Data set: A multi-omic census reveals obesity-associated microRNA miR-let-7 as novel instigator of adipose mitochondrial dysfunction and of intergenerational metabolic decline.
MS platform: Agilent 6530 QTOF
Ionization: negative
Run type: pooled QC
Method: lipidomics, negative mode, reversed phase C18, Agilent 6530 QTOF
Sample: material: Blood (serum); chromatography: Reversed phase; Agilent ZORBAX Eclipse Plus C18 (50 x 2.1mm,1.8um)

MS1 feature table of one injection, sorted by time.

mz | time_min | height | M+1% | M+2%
234.976 | 6.71 | 1.6e3 | - | -
430.156 | 6.71 | 1.3e3 | - | -
155.028 | 6.71 | 1.3e3 | - | -
376.105 | 6.72 | 1.6e3 | - | -
818.590 | 6.72 | 1.4e3 | 67 | -
475.211 | 6.72 | 1.4e3 | - | -
321.003 | 6.72 | 1.3e3 | - | -
1200.712 | 6.72 | 1.2e3 | - | -
209.004 | 6.73 | 2.2e3 | - | -
754.582 | 6.73 | 1.9e3 | 63 | -
319.230 | 6.73 | 1.2e3 | - | -
240.092 | 6.73 | 1.1e3 | - | -
626.568 | 6.73 | 3.2e3 | 42 | -
179.057 | 6.73 | 2.0e3 | - | -
909.657 | 6.73 | 1.9e3 | - | -
863.652 | 6.73 | 1.6e3 | - | -
912.661 | 6.73 | 1.4e3 | - | -
221.006 | 6.73 | 1.2e3 | - | -
422.133 | 6.74 | 2.3e3 | - | -
884.671 | 6.74 | 1.5e3 | - | -
403.004 | 6.74 | 1.2e3 | - | -
936.676 | 6.75 | 2.3e3 | 53 | 32
202.036 | 6.75 | 1.2e3 | - | -
908.655 | 6.76 | 3.1e3 | - | -
940.671 | 6.76 | 2.7e3 | - | -
832.643 | 6.76 | 2.0e3 | - | -
359.001 | 6.76 | 1.8e3 | - | -
916.699 | 6.76 | 1.5e3 | 61 | -
889.670 | 6.76 | 1.3e3 | - | -
219.005 | 6.76 | 1.1e3 | - | -
886.692 | 6.77 | 2.8e3 | 59 | -
968.701 | 6.77 | 2.0e3 | 81 | -
225.007 | 6.77 | 1.8e3 | - | -
862.656 | 6.78 | 2.6e3 | - | -
724.570 | 6.78 | 2.4e3 | - | -
864.648 | 6.78 | 1.4e3 | - | -
914.678 | 6.78 | 1.3e3 | - | -
700.595 | 6.78 | 1.3e3 | - | -
341.114 | 6.78 | 2.3e3 | - | -
421.156 | 6.78 | 2.3e3 | - | -
101.004 | 6.78 | 2.0e3 | - | -
241.216 | 6.78 | 1.2e3 | - | -
610.576 | 6.79 | 2.6e3 | 51 | -
899.652 | 6.79 | 1.7e3 | - | -
868.626 | 6.79 | 1.5e3 | - | -
454.117 | 6.79 | 1.3e3 | - | -
666.603 | 6.80 | 1.9e3 | 57 | -
646.551 | 6.80 | 1.5e3 | 55 | 54
477.391 | 6.80 | 1.3e3 | - | -
725.571 | 6.80 | 1.2e3 | - | -
219.010 | 6.80 | 1.2e3 | - | -
113.071 | 6.81 | 2.7e3 | - | -
150.999 | 6.81 | 1.4e3 | - | -
423.138 | 6.81 | 1.4e3 | - | -
203.027 | 6.82 | 1.5e3 | - | -
449.006 | 6.82 | 1.1e3 | - | -
790.575 | 6.83 | 1.4e3 | 72 | -
253.033 | 6.83 | 1.4e3 | - | -
470.031 | 6.83 | 1.2e3 | - | -
292.020 | 6.83 | 1.1e3 | - | -
113.989 | 6.83 | 2.2e3 | - | -
812.580 | 6.83 | 2.1e3 | 48 | -
456.995 | 6.83 | 1.7e3 | - | -
640.583 | 6.83 | 1.5e3 | - | -
359.001 | 6.83 | 1.3e3 | - | -
825.662 | 6.84 | 2.3e3 | - | -
335.038 | 6.84 | 1.3e3 | - | -
766.572 | 6.84 | 1.2e3 | 66 | -
397.226 | 6.84 | 1.2e3 | - | -
203.099 | 6.84 | 1.1e3 | - | -
676.586 | 6.85 | 3.1e3 | 55 | -
638.572 | 6.85 | 2.2e3 | 51 | -
138.020 | 6.85 | 1.7e3 | - | -
401.136 | 6.85 | 1.3e3 | - | -
652.551 | 6.85 | 1.1e3 | - | -
856.681 | 6.86 | 1.4e3 | - | -
816.579 | 6.86 | 1.2e3 | 59 | -
376.101 | 6.87 | 2.3e3 | - | -
956.673 | 6.87 | 1.7e3 | - | -
876.661 | 6.87 | 1.4e3 | - | -
277.184 | 6.87 | 1.9e3 | - | -
956.660 | 6.87 | 1.4e3 | 59 | -
195.081 | 6.88 | 1.4e3 | - | -
449.000 | 6.88 | 1.2e3 | - | -
623.571 | 6.89 | 2.6e3 | - | -
417.034 | 6.89 | 1.2e3 | - | -
297.085 | 6.89 | 1.1e3 | - | -
696.599 | 6.90 | 2.2e3 | - | -
225.009 | 6.90 | 1.5e3 | - | -
785.651 | 6.90 | 1.3e3 | - | -
397.227 | 6.90 | 1.2e3 | - | -
750.581 | 6.90 | 1.2e3 | - | -
875.662 | 6.91 | 3.3e3 | - | -
695.537 | 6.91 | 2.6e3 | - | -
311.172 | 6.91 | 1.3e3 | - | -
337.227 | 6.91 | 1.3e3 | - | -
636.592 | 6.91 | 1.2e3 | - | -
280.979 | 6.91 | 1.1e3 | - | -
160.974 | 6.92 | 1.3e3 | - | -
203.030 | 6.92 | 1.3e3 | - | -
269.093 | 6.93 | 1.5e3 | - | -
305.162 | 6.93 | 1.3e3 | - | -
179.056 | 6.94 | 1.4e3 | - | -
197.050 | 6.96 | 2.1e3 | - | -
664.588 | 6.96 | 1.7e3 | 46 | -
1023.697 | 6.96 | 1.5e3 | 55 | -
288.015 | 6.96 | 1.4e3 | - | -
862.613 | 6.97 | 1.6e3 | 53 | -
581.394 | 6.97 | 1.3e3 | - | -
284.267 | 6.97 | 1.1e3 | - | -
1173.760 | 6.97 | 3.2e3 | - | -
233.029 | 6.97 | 1.3e3 | - | -
415.303 | 6.97 | 1.2e3 | - | -
910.659 | 6.98 | 2.5e3 | 65 | -
906.666 | 6.98 | 1.4e3 | 61 | -
843.988 | 6.98 | 1.4e3 | - | -
1566.303 | 6.98 | 1.1e3 | 88 | 48
956.699 | 6.99 | 1.6e3 | 60 | 33
1174.765 | 7.00 | 2.5e3 | - | -
841.634 | 7.00 | 2.0e3 | - | -
882.661 | 7.00 | 2.0e3 | - | -
223.140 | 7.00 | 2.0e3 | - | -
1006.679 | 7.00 | 1.7e3 | 64 | 33
219.006 | 7.00 | 1.4e3 | - | -
941.688 | 7.01 | 3.0e3 | - | -
946.656 | 7.01 | 1.5e3 | - | -
940.647 | 7.02 | 1.4e3 | - | -
850.652 | 7.02 | 1.4e3 | 59 | 64
901.663 | 7.02 | 1.2e3 | - | -
873.023 | 7.02 | 1.2e3 | - | -
225.017 | 7.02 | 1.2e3 | - | -
612.999 | 7.02 | 1.1e3 | - | -
155.004 | 7.03 | 1.6e3 | - | -
754.575 | 7.04 | 1.9e3 | - | -
883.663 | 7.04 | 1.3e3 | - | -
202.036 | 7.04 | 1.2e3 | - | -
203.025 | 7.05 | 1.1e3 | - | -
195.086 | 7.06 | 1.1e3 | - | -
812.663 | 7.07 | 2.3e3 | 68 | -
197.051 | 7.07 | 1.8e3 | - | -
867.651 | 7.07 | 1.5e3 | - | -
884.664 | 7.07 | 1.4e3 | - | -
171.097 | 7.07 | 1.1e3 | - | -
444.981 | 7.07 | 1.1e3 | - | -
884.579 | 7.07 | 2.1e3 | 58 | -
855.674 | 7.07 | 2.1e3 | 51 | -
721.546 | 7.08 | 2.4e3 | 48 | 26
179.060 | 7.09 | 1.1e3 | - | -
587.002 | 7.09 | 1.1e3 | - | -
860.579 | 7.10 | 2.2e3 | 63 | -
653.491 | 7.10 | 1.4e3 | - | -
677.527 | 7.10 | 1.2e3 | - | -
409.403 | 7.11 | 1.5e3 | - | -
701.533 | 7.11 | 1.4e3 | - | -
113.072 | 7.12 | 2.8e3 | - | -
155.002 | 7.12 | 2.0e3 | - | -
655.602 | 7.12 | 1.9e3 | - | -
269.248 | 7.12 | 1.3e3 | - | -
158.938 | 7.12 | 1.6e3 | - | -
880.665 | 7.12 | 1.6e3 | 60 | -
838.593 | 7.12 | 1.3e3 | 62 | -
624.588 | 7.13 | 1.2e3 | - | -
722.619 | 7.13 | 1.2e3 | - | -
353.203 | 7.14 | 2.0e3 | - | -
716.596 | 7.14 | 1.7e3 | 59 | 42
313.081 | 7.14 | 1.5e3 | - | -
337.228 | 7.14 | 1.4e3 | - | -
423.142 | 7.14 | 1.4e3 | - | -
160.060 | 7.14 | 1.1e3 | - | -
886.598 | 7.15 | 2.8e3 | 55 | -
376.101 | 7.15 | 2.1e3 | - | -
684.613 | 7.15 | 2.0e3 | 50 | -
794.612 | 7.15 | 1.7e3 | 70 | -
738.587 | 7.16 | 1.1e3 | 54 | -
690.589 | 7.16 | 1.1e3 | - | -
785.004 | 7.16 | 1.4e3 | - | -
195.084 | 7.16 | 1.2e3 | - | -
449.002 | 7.16 | 1.2e3 | - | -
238.997 | 7.16 | 1.2e3 | - | -
944.604 | 7.17 | 1.8e3 | 50 | -
968.632 | 7.17 | 1.6e3 | - | -
444.983 | 7.17 | 1.2e3 | - | -
592.566 | 7.18 | 2.9e3 | 52 | -
707.559 | 7.18 | 1.8e3 | - | -
656.571 | 7.18 | 1.7e3 | - | -
1026.600 | 7.18 | 1.5e3 | 53 | -
1178.786 | 7.18 | 1.4e3 | - | -
638.572 | 7.18 | 1.1e3 | 51 | -
358.997 | 7.19 | 1.7e3 | - | -
1197.757 | 7.19 | 1.3e3 | 92 | 43
269.248 | 7.19 | 1.1e3 | - | -
321.001 | 7.20 | 1.4e3 | - | -
197.963 | 7.20 | 1.2e3 | - | -
375.180 | 7.21 | 1.3e3 | - | -
470.029 | 7.22 | 1.3e3 | - | -
785.001 | 7.22 | 1.2e3 | - | -
454.118 | 7.23 | 1.2e3 | - | -
700.589 | 7.23 | 1.2e3 | - | -
253.031 | 7.24 | 1.3e3 | - | -
365.031 | 7.24 | 1.2e3 | - | -
